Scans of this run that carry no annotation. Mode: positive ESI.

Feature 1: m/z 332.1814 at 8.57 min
105.035(296) 106.033(51) 139.988(46) 149.060(1000) 150.063(130) 151.062(106) 273.893(42) 274.228(53) 295.186(51)

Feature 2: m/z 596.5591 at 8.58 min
133.087(290) 141.110(141) 177.111(214) 221.144(137) 337.103(111) 385.372(137) 405.357(134) 579.482(1000) 580.484(347) 593.475(111)

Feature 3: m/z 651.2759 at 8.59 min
105.068(58) 323.202(48) 337.105(1000) 338.107(339) 338.343(56) 339.107(66) 580.537(48) 635.439(50) 649.448(54) 649.483(104)

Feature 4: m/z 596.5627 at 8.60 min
133.085(241) 239.146(117) 283.171(124) 305.209(121) 313.169(100) 327.204(366) 341.344(128) 579.478(1000) 580.484(521) 581.493(148)

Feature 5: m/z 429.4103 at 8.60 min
135.077(516) 135.113(609) 145.101(547) 147.081(422) 169.096(453) 221.152(500) 226.955(438) 411.359(1000) 412.366(766) 427.295(703)

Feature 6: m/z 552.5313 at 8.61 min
117.087(149) 133.084(100) 178.115(96) 185.142(111) 223.176(100) 283.173(264) 341.341(184) 535.458(1000) 536.459(372) 536.993(92)

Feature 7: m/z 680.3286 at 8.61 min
227.200(30) 337.104(466) 338.108(107) 365.137(1000) 366.139(210) 367.144(50)

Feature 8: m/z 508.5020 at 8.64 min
133.087(142) 139.075(59) 195.123(81) 239.149(206) 465.377(62) 477.900(59) 491.430(1000) 492.433(292) 493.431(140) 500.385(71)

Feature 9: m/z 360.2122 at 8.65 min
105.034(279) 106.035(21) 163.076(1000) 164.079(105)

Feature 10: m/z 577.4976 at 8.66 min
173.156(295) 231.196(220) 233.173(335) 269.714(326) 298.738(198) 337.104(233) 365.137(374) 568.935(1000) 569.437(467) 569.938(401)

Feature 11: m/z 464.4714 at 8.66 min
133.086(179) 155.099(88) 177.115(101) 195.120(251) 197.131(91) 297.314(116) 372.047(85) 447.406(1000) 448.408(311) 449.406(110)

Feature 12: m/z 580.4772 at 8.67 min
115.111(194) 173.154(429) 231.197(182) 568.934(340) 569.444(423) 569.929(185) 571.920(210) 577.451(873) 577.948(1000) 578.451(657)

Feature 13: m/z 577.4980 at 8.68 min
115.113(137) 173.154(310) 231.195(270) 233.174(301) 337.104(193) 568.935(1000) 569.436(973) 569.939(204) 571.415(528) 571.914(274)

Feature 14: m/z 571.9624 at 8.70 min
115.111(320) 117.091(492) 173.155(1000) 214.153(307) 243.174(389) 272.198(312) 337.103(332) 568.935(389) 569.435(475) 569.936(250)

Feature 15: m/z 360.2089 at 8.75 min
105.033(338) 106.037(50) 163.075(1000) 164.078(110)

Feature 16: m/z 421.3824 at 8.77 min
119.086(183) 141.114(195) 149.019(163) 191.179(150) 217.159(1000) 218.165(219) 231.173(150) 243.176(154) 277.935(122) 337.108(362)

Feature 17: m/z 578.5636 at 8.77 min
115.113(653) 173.153(1000) 214.157(382) 231.196(760) 233.172(480) 269.716(331) 272.197(354) 347.279(272) 560.499(590) 568.930(280)

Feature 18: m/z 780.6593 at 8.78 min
117.092(107) 159.141(96) 173.157(213) 283.260(125) 313.197(121) 365.138(1000) 366.140(235) 441.304(129) 772.099(188) 778.680(110)

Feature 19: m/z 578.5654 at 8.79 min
115.110(319) 141.112(158) 159.138(199) 173.153(1000) 185.132(211) 231.194(312) 233.176(233) 327.763(161) 560.507(331) 561.510(161)

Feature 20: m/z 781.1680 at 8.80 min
115.113(132) 173.149(138) 255.234(109) 311.300(114) 337.095(182) 365.137(1000) 366.142(240) 617.480(109) 778.586(111) 778.682(158)

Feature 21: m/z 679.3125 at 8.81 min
171.141(24) 283.261(30) 285.211(22) 337.105(473) 338.108(150) 365.136(1000) 366.138(253) 367.142(54) 663.448(23)

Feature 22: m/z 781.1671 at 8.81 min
115.076(101) 115.110(90) 173.153(90) 233.172(99) 283.268(128) 337.109(139) 365.136(1000) 366.143(187) 778.591(101) 779.642(74)

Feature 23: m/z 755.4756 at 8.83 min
163.083(85) 187.114(110) 227.180(93) 337.104(1000) 338.110(370) 339.102(110) 365.132(271) 483.366(78) 499.270(78) 751.593(93)

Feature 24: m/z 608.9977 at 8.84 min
117.091(173) 269.723(235) 423.365(158) 597.952(257) 598.452(243) 598.960(213) 600.429(188) 606.471(688) 606.971(1000) 607.464(298)

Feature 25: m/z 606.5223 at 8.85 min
117.092(548) 173.158(538) 175.133(395) 261.109(615) 365.132(760) 366.137(519) 597.953(1000) 598.456(664) 598.961(644) 600.438(664)

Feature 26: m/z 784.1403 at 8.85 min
173.150(187) 327.764(96) 337.102(116) 338.103(119) 365.137(1000) 366.137(457) 367.140(100) 780.593(380) 781.100(335) 781.589(181)

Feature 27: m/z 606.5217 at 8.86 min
115.110(295) 173.155(467) 231.192(164) 365.139(232) 366.136(167) 597.952(1000) 598.456(688) 598.955(339) 600.428(444) 600.936(188)

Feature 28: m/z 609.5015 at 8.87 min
173.154(163) 423.359(1000) 424.365(235) 597.953(149) 598.455(280) 598.955(170) 606.467(628) 606.969(770) 607.468(377) 607.970(146)

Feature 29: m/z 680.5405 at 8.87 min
327.078(36) 337.105(570) 338.106(136) 365.136(1000) 366.138(355) 383.140(53) 439.203(82) 495.267(51) 663.457(109) 664.461(78)

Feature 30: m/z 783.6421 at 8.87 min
115.115(69) 117.091(72) 173.154(97) 365.135(1000) 366.138(217) 367.141(63) 780.593(340) 781.099(238) 781.593(126) 782.099(92)

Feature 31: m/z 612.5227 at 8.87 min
173.153(130) 185.134(202) 214.156(114) 231.195(182) 272.194(143) 295.227(125) 423.361(1000) 424.365(235) 609.445(114) 609.949(123)

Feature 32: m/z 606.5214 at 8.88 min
115.112(197) 173.153(711) 231.197(173) 233.172(170) 269.718(151) 298.738(173) 597.955(1000) 598.457(650) 598.957(262) 600.429(238)

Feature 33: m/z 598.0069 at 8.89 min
141.114(568) 157.120(489) 173.153(1000) 175.133(750) 231.197(716) 233.174(523) 269.716(784) 298.737(580) 347.278(591) 365.138(682)

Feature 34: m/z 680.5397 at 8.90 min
337.104(403) 338.109(94) 365.136(1000) 366.140(267) 367.137(103) 383.140(181) 439.205(162) 495.265(111) 663.454(417) 664.455(206)

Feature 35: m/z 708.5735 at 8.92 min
327.076(40) 328.081(27) 365.136(1000) 366.137(235) 367.140(59) 383.138(54) 439.200(61) 495.264(47) 663.452(151) 664.459(81)

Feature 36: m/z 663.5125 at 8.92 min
327.078(1000) 328.081(265) 383.140(790) 384.142(204) 439.205(389) 440.215(482) 475.334(191) 495.272(352) 607.389(691) 608.401(228)

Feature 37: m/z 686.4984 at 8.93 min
147.115(619) 163.151(524) 175.133(1000) 176.135(571) 231.121(524) 264.178(548) 281.253(548) 319.239(595) 495.018(595) 665.436(786)

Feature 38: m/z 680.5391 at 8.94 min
327.080(136) 337.104(450) 365.136(1000) 366.139(223) 383.140(279) 439.202(271) 440.205(92) 495.267(91) 663.452(532) 664.456(369)

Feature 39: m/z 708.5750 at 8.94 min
327.077(96) 365.136(1000) 366.140(252) 383.138(87) 384.145(53) 439.202(120) 440.208(46) 495.263(85) 663.453(134) 664.453(82)

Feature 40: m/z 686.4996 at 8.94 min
157.118(622) 261.217(578) 261.705(600) 287.081(622) 385.147(645) 440.210(778) 611.939(600) 665.453(1000) 666.456(622) 686.505(778)

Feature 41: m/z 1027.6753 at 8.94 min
343.163(43) 365.135(1000) 366.141(245) 367.139(99) 495.266(34) 496.275(67) 663.523(33) 685.437(78) 686.443(102) 687.440(49)

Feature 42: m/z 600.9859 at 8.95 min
115.114(268) 173.153(638) 231.195(268) 233.172(217) 272.199(280) 359.767(201) 365.136(504) 597.957(287) 598.454(1000) 598.956(551)

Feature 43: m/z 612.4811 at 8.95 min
115.112(71) 173.154(116) 233.176(75) 243.172(95) 600.429(92) 600.933(95) 608.946(736) 609.447(1000) 609.949(678) 610.448(277)

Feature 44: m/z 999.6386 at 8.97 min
185.042(48) 211.058(54) 295.243(56) 313.264(50) 337.104(1000) 338.107(346) 339.109(70) 685.435(248) 686.439(135) 687.429(56)

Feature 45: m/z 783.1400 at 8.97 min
115.114(243) 173.154(266) 185.132(109) 337.108(102) 365.135(651) 366.147(128) 618.467(115) 780.594(1000) 781.097(924) 781.605(375)

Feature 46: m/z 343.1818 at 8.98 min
105.034(595) 135.115(57) 137.096(82) 163.075(1000) 164.078(171) 198.112(54) 211.176(60) 233.155(65) 340.357(76) 341.359(114)

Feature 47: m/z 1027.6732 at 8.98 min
243.102(40) 283.263(44) 343.163(61) 365.135(1000) 366.137(324) 367.134(63) 663.457(50) 685.433(136) 686.439(63) 989.215(48)

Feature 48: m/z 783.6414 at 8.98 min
115.111(201) 117.092(123) 173.152(186) 175.139(113) 365.135(767) 559.387(126) 780.499(233) 780.592(654) 781.096(1000) 781.593(233)

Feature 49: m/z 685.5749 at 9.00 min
157.119(1000) 322.266(550) 337.102(634) 365.138(600) 366.143(583) 664.459(917) 665.461(783) 683.485(550) 683.528(800) 684.000(567)

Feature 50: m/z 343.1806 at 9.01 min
105.034(307) 106.038(88) 107.044(37) 135.050(42) 163.076(1000) 163.115(44) 164.078(154) 171.116(38) 219.924(40) 341.263(44)

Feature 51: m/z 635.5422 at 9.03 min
186.148(460) 283.257(651) 284.265(492) 325.202(508) 337.106(985) 365.135(1000) 626.972(619) 627.473(556) 629.458(508) 633.473(460)

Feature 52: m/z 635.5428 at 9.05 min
115.114(446) 117.091(511) 173.150(478) 231.192(630) 283.262(804) 298.740(543) 366.138(554) 626.972(1000) 627.478(902) 632.506(456)

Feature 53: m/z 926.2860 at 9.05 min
158.965(54) 789.999(54) 849.692(54) 922.013(1000) 922.756(63) 923.014(544) 923.715(54) 924.004(100) 924.558(56) 924.785(59)

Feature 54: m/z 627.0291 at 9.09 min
115.112(858) 173.153(1000) 174.156(550) 214.160(425) 231.195(608) 269.719(575) 619.118(533) 624.799(425) 625.124(533) 625.462(492)

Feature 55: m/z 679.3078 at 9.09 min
283.263(22) 337.105(445) 338.107(106) 365.136(1000) 366.140(232) 367.141(39) 495.261(26) 607.382(27) 663.450(47) 664.451(26)

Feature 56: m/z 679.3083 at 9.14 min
337.106(471) 338.109(133) 339.109(32) 365.136(1000) 366.139(230) 367.138(35) 663.467(21) 676.596(23)

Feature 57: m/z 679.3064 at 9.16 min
283.261(39) 337.104(451) 338.107(130) 339.111(28) 365.136(1000) 366.140(210) 367.142(52) 663.445(36) 676.607(21)

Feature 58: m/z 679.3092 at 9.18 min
141.113(22) 337.105(399) 338.110(103) 365.136(1000) 366.138(261) 367.141(59) 677.616(24)

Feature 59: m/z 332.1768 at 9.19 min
105.033(274) 106.037(44) 122.101(50) 148.990(39) 149.060(1000) 150.062(168) 269.870(48) 295.198(42) 296.204(42)

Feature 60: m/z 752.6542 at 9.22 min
109.098(112) 141.112(108) 227.201(1000) 228.202(232) 255.231(191) 283.257(170) 315.174(120) 337.106(133) 365.136(174) 749.499(149)

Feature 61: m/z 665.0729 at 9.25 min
97.071(405) 117.088(519) 173.154(494) 197.134(367) 353.091(418) 365.137(519) 656.498(949) 662.484(506) 663.488(456) 663.544(1000)

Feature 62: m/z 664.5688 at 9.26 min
115.073(281) 115.111(338) 173.155(281) 231.197(259) 233.175(295) 328.263(295) 655.992(1000) 656.500(648) 658.476(360) 662.173(331)

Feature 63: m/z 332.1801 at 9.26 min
105.033(234) 106.035(49) 149.059(1000) 150.064(172) 151.062(34) 155.086(40) 215.115(40) 222.117(40)

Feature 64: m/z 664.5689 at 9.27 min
115.113(448) 117.091(588) 173.154(583) 175.133(307) 301.218(235) 365.138(365) 655.997(1000) 656.500(729) 657.018(292) 662.564(224)

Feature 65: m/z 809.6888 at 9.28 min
115.115(209) 173.154(482) 175.138(187) 183.108(223) 192.108(180) 283.261(734) 289.250(187) 337.104(259) 365.138(1000) 526.344(187)

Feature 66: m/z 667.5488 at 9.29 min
115.112(80) 117.089(76) 173.153(67) 243.175(71) 655.998(115) 656.496(166) 664.511(815) 665.010(1000) 665.512(309) 666.017(220)

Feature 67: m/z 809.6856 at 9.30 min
117.089(223) 173.155(309) 283.263(326) 284.264(229) 365.138(1000) 366.139(263) 500.348(343) 806.568(183) 806.922(183) 807.594(183)

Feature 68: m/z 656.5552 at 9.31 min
115.112(477) 173.153(1000) 231.197(391) 269.721(425) 270.219(270) 272.195(379) 298.738(798) 337.105(310) 338.105(316) 654.531(397)

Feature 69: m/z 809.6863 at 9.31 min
101.064(29) 115.110(47) 243.095(35) 283.261(86) 337.107(33) 347.279(32) 365.136(1000) 366.138(152) 469.334(63) 499.337(70)

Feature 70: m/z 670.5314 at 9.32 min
115.112(51) 173.152(72) 231.193(57) 272.196(46) 658.978(64) 666.989(1000) 667.492(990) 667.990(459) 668.491(203) 668.991(93)

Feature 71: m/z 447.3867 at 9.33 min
107.963(130) 141.166(114) 149.023(1000) 150.025(172) 167.035(377) 168.039(198) 195.122(107) 307.261(81) 365.135(364) 445.312(84)

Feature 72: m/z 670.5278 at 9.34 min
115.111(54) 173.152(59) 272.195(38) 658.477(41) 658.977(67) 666.987(614) 667.489(1000) 667.990(433) 668.494(160) 668.987(49)

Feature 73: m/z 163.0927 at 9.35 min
105.034(1000) 106.039(120) 116.973(90) 117.958(53)

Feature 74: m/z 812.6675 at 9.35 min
115.114(113) 173.153(98) 231.197(167) 337.108(104) 365.136(233) 499.338(212) 809.608(569) 810.116(1000) 810.619(304) 811.122(112)

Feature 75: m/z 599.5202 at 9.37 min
145.100(49) 195.100(69) 259.171(56) 295.188(54) 296.193(90) 337.101(59) 365.132(59) 411.362(1000) 412.366(414) 413.373(55)

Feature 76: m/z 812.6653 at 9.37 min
115.111(142) 116.117(131) 173.154(206) 283.265(145) 365.134(247) 808.674(131) 809.611(727) 809.687(140) 810.117(959) 810.615(1000)

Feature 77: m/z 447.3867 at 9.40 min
121.028(51) 141.165(72) 149.024(1000) 150.027(136) 151.031(33) 167.034(418) 168.035(57) 243.948(33) 307.192(68) 365.135(61)

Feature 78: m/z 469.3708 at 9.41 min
121.105(600) 175.010(650) 185.191(550) 186.118(600) 207.096(1000) 297.879(575) 329.167(900) 330.185(575) 421.337(1000) 467.336(600)

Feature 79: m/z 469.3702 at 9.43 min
153.050(533) 233.912(511) 303.308(556) 327.120(533) 329.174(1000) 330.168(489) 337.100(667) 365.136(645) 452.321(489) 453.332(533)

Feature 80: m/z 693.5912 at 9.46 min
115.113(587) 255.232(840) 365.141(493) 381.111(1000) 382.105(653) 383.107(427) 685.020(467) 687.999(507) 691.460(440) 691.526(480)

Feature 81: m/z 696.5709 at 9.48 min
115.077(102) 115.111(118) 173.151(145) 233.173(108) 381.112(130) 685.507(98) 693.531(966) 694.033(1000) 694.533(387) 695.032(199)

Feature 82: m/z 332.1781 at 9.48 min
105.033(248) 149.060(1000) 150.062(139) 151.068(28) 155.019(31) 156.105(31) 209.112(38) 251.196(31)

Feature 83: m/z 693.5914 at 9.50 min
115.112(326) 117.092(301) 173.153(1000) 231.199(356) 233.172(310) 685.019(749) 685.517(322) 686.027(368) 687.040(226) 687.492(239)

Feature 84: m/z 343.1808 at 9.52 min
105.034(472) 163.076(1000) 164.078(186) 189.053(58) 201.135(67) 207.142(72) 223.129(55) 236.990(67) 340.392(78) 341.265(46)

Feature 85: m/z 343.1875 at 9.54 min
105.033(629) 106.038(57) 107.044(52) 133.085(67) 163.032(60) 163.075(1000) 164.080(192) 174.984(60) 324.186(60) 341.257(55)

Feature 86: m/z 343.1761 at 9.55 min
105.033(333) 106.037(27) 107.970(25) 135.007(30) 163.076(1000) 164.077(109) 209.139(29) 309.202(25) 341.267(79) 341.313(27)

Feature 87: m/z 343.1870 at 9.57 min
105.033(462) 105.058(37) 106.034(30) 163.076(1000) 164.078(165) 164.113(35) 273.186(33) 309.209(49) 329.191(30) 341.267(48)

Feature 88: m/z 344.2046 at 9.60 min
105.033(342) 106.035(49) 123.078(54) 151.070(47) 163.076(1000) 164.080(117) 166.090(103) 192.945(54) 207.131(47) 251.158(49)

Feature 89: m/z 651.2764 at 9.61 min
152.107(31) 305.101(30) 307.272(30) 309.283(48) 327.764(34) 337.104(1000) 338.107(290) 339.108(109) 366.366(30) 541.309(32)

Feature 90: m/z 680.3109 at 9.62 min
337.105(435) 338.108(119) 339.108(25) 365.136(1000) 366.139(209) 367.141(50)

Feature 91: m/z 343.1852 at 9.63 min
97.063(25) 103.851(31) 105.033(138) 106.039(29) 107.025(25) 107.968(25) 121.066(30) 163.075(1000) 164.078(145) 311.216(29)

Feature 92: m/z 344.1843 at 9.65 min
105.033(586) 106.041(69) 107.965(54) 123.938(57) 127.148(62) 163.076(1000) 164.079(190) 293.211(57) 328.207(64) 342.259(93)

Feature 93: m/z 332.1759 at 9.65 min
105.033(398) 106.016(49) 106.039(40) 107.967(40) 137.136(40) 149.060(1000) 150.063(141) 217.088(40) 251.177(48) 267.153(40)

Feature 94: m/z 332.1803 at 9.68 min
105.032(380) 106.037(40) 149.059(1000) 149.097(46) 150.061(114) 151.062(40) 151.114(37) 177.100(39) 189.102(35) 295.161(35)

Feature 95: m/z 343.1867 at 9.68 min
105.033(395) 107.967(65) 113.016(37) 135.081(38) 163.076(1000) 164.083(187) 176.080(37) 199.149(37) 211.142(47) 309.213(38)

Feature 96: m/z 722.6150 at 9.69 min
115.112(495) 175.135(386) 231.197(376) 283.262(1000) 337.104(485) 381.110(901) 714.554(455) 719.610(426) 720.535(396) 720.620(653)

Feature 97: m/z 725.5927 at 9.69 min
115.112(185) 173.155(164) 381.113(206) 717.017(143) 721.617(146) 722.547(525) 723.056(1000) 723.322(149) 723.555(463) 724.061(158)

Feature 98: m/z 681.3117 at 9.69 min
337.107(507) 338.109(139) 339.114(25) 365.136(1000) 366.139(369) 367.146(55) 679.545(32)

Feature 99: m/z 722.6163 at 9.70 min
115.114(403) 117.091(386) 175.134(403) 231.195(526) 283.263(736) 381.110(763) 382.111(438) 714.038(596) 720.548(456) 720.638(1000)

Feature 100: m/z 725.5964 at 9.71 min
115.111(119) 117.091(122) 173.152(167) 381.112(177) 517.429(90) 714.043(148) 722.552(1000) 723.053(741) 723.561(429) 724.062(304)

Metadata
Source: Homo sapiens
Mass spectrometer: maXis
Sample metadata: material: skin swab
Project: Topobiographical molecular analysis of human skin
